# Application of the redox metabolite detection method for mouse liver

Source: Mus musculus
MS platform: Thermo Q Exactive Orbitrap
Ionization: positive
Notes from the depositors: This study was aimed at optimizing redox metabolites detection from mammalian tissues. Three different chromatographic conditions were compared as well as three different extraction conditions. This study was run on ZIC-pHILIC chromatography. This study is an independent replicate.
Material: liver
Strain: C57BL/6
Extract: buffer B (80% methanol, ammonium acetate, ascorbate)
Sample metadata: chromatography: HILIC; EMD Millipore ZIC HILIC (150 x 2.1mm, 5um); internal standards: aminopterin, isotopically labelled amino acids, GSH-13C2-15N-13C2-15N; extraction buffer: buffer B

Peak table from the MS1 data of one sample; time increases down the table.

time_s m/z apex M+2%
796 327.078 3.0e4 -
796 171.959 2.9e4 -
796 465.376 2.1e4 -
798 136.950 1.4e5 -
798 218.896 3.4e4 -
798 265.179 3.3e4 -
798 409.183 3.2e4 -
798 109.101 3.0e4 -
798 222.113 2.5e4 -
798 203.223 2.0e4 -
800 189.135 8.1e4 -
800 357.249 8.0e4 -
800 236.897 6.1e4 -
800 421.321 3.4e4 -
800 138.103 2.9e4 -
800 212.986 2.5e4 -
800 197.154 2.3e4 -
800 153.102 2.2e4 -
800 139.075 2.2e4 -
800 230.175 2.2e4 -
800 219.983 2.0e4 -
802 121.040 4.5e4 -
802 120.972 4.0e4 -
802 403.305 3.2e4 -
802 368.425 3.2e4 -
802 226.097 2.4e4 -
802 123.080 2.4e4 -
802 224.084 2.4e4 -
802 405.300 2.2e4 -
802 184.181 2.0e4 -
802 126.091 2.0e4 -
802 185.154 1.9e4 -
802 251.070 1.9e4 -
804 203.956 6.4e4 -
804 168.123 3.9e4 -
804 145.170 3.3e4 -
804 526.431 3.1e4 -
804 252.123 2.8e4 -
804 111.055 2.3e4 -
804 380.336 2.3e4 -
